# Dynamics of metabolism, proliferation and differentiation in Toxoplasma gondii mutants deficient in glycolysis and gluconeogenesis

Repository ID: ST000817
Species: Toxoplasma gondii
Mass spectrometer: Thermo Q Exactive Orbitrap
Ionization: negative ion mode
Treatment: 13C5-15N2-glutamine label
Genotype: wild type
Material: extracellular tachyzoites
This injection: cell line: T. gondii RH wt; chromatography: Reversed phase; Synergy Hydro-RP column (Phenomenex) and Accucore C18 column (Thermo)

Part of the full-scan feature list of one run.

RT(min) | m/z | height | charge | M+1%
18.58 | 156.895 | 4.1e4 | - | -
18.58 | 278.829 | 3.9e4 | - | -
18.59 | 295.966 | 1.4e5 | - | -
18.59 | 771.595 | 4.2e4 | - | -
18.59 | 306.938 | 1.7e5 | - | -
18.59 | 308.935 | 4.1e4 | - | -
18.59 | 156.929 | 3.9e4 | - | -
18.60 | 280.940 | 6.7e4 | - | -
18.60 | 217.988 | 9.2e4 | - | -
18.61 | 152.978 | 1.5e5 | - | -
18.61 | 488.151 | 6.0e4 | 1 | 32
18.61 | 433.162 | 5.2e4 | - | -
18.61 | 245.984 | 4.6e4 | - | -
18.61 | 185.845 | 3.6e5 | - | -
18.61 | 154.932 | 5.3e4 | - | -
18.62 | 204.956 | 3.9e4 | - | -
18.63 | 187.842 | 6.1e4 | - | -
18.64 | 320.887 | 2.2e5 | - | -
18.64 | 388.874 | 4.7e4 | - | -
18.64 | 181.852 | 4.5e4 | - | -
18.64 | 143.864 | 4.3e4 | - | -
18.64 | 172.867 | 1.5e5 | - | -
18.64 | 167.888 | 1.0e5 | - | -
18.64 | 378.845 | 4.0e4 | - | -
18.65 | 170.870 | 2.1e5 | - | -
18.65 | 126.880 | 1.8e5 | - | -
18.65 | 310.858 | 7.9e4 | - | -
18.65 | 134.048 | 5.5e4 | - | -
18.66 | 185.949 | 4.1e4 | - | -
18.66 | 490.148 | 5.7e4 | - | -
18.67 | 128.877 | 1.1e5 | - | -
18.67 | 338.859 | 4.2e4 | - | -
18.68 | 267.971 | 6.1e4 | - | -
18.69 | 150.982 | 1.6e5 | - | -
18.69 | 165.891 | 1.5e5 | - | -
18.69 | 215.009 | 8.0e4 | - | -
18.69 | 228.960 | 3.6e5 | - | -
18.69 | 134.987 | 6.4e4 | - | -
18.69 | 257.954 | 4.8e4 | - | -
18.69 | 166.832 | 1.3e5 | - | -
18.69 | 210.949 | 1.1e5 | - | -
18.70 | 163.839 | 1.0e5 | - | -
18.70 | 141.867 | 6.8e4 | - | -
18.70 | 258.952 | 4.5e4 | - | -
18.71 | 158.846 | 2.5e5 | - | -
18.71 | 189.857 | 7.0e4 | - | -
18.71 | 196.943 | 6.6e4 | - | -
18.72 | 336.859 | 7.2e4 | - | -
18.76 | 116.927 | 1.6e5 | - | -
18.76 | 187.860 | 9.6e4 | - | -
18.76 | 258.916 | 7.8e4 | - | -
18.77 | 134.048 | 5.8e4 | - | -
18.78 | 123.945 | 5.9e4 | - | -
18.78 | 180.981 | 3.5e4 | - | -
18.79 | 272.899 | 5.3e4 | - | -
18.79 | 182.954 | 4.5e4 | - | -
18.79 | 278.903 | 4.2e4 | - | -
18.80 | 179.980 | 7.0e4 | - | -
18.82 | 168.948 | 5.3e4 | - | -
18.83 | 207.976 | 6.6e4 | - | -
18.85 | 150.982 | 1.5e5 | - | -
18.86 | 234.761 | 4.0e4 | - | -
18.86 | 230.766 | 3.6e4 | - | -
18.87 | 174.828 | 3.9e4 | - | -
18.89 | 134.048 | 6.7e4 | - | -
18.90 | 232.764 | 6.0e4 | - | -
18.90 | 225.061 | 4.0e4 | - | -
18.91 | 220.814 | 4.9e4 | - | -
18.92 | 244.851 | 4.8e4 | - | -
18.94 | 218.817 | 5.1e4 | - | -
18.94 | 146.960 | 1.7e5 | - | -
18.94 | 246.848 | 5.0e4 | - | -
19.00 | 146.960 | 1.8e5 | - | -
19.06 | 150.982 | 1.2e5 | - | -
19.07 | 146.960 | 1.4e5 | - | -
19.09 | 146.960 | 1.5e5 | - | -
19.11 | 146.960 | 1.3e5 | - | -
19.13 | 152.978 | 8.9e4 | - | -
19.18 | 150.982 | 1.1e5 | - | -
19.20 | 116.927 | 1.3e5 | - | -
19.30 | 152.978 | 8.1e4 | - | -
19.30 | 215.009 | 7.0e4 | - | -
19.33 | 146.960 | 1.3e5 | - | -
19.35 | 128.034 | 1.1e5 | - | -
19.40 | 129.055 | 1.4e5 | 1 | 8
19.41 | 146.960 | 1.2e5 | - | -
19.45 | 129.055 | 1.2e5 | - | -
19.48 | 146.960 | 1.1e5 | - | -
19.54 | 129.055 | 1.2e5 | - | -
19.54 | 146.960 | 1.1e5 | - | -
19.56 | 157.862 | 7.6e4 | - | -
19.57 | 146.960 | 1.0e5 | - | -
19.59 | 146.960 | 9.8e4 | - | -
19.59 | 145.050 | 9.0e4 | - | -
19.63 | 152.978 | 6.8e4 | - | -
19.69 | 152.978 | 6.1e4 | - | -
19.69 | 146.960 | 1.2e5 | - | -
19.72 | 145.050 | 7.9e4 | - | -
19.76 | 122.024 | 1.3e5 | - | -
19.77 | 146.960 | 1.1e5 | - | -
19.81 | 116.927 | 1.0e5 | - | -
19.87 | 145.050 | 7.4e4 | - | -
19.94 | 145.050 | 6.9e4 | - | -
19.94 | 146.960 | 1.0e5 | - | -
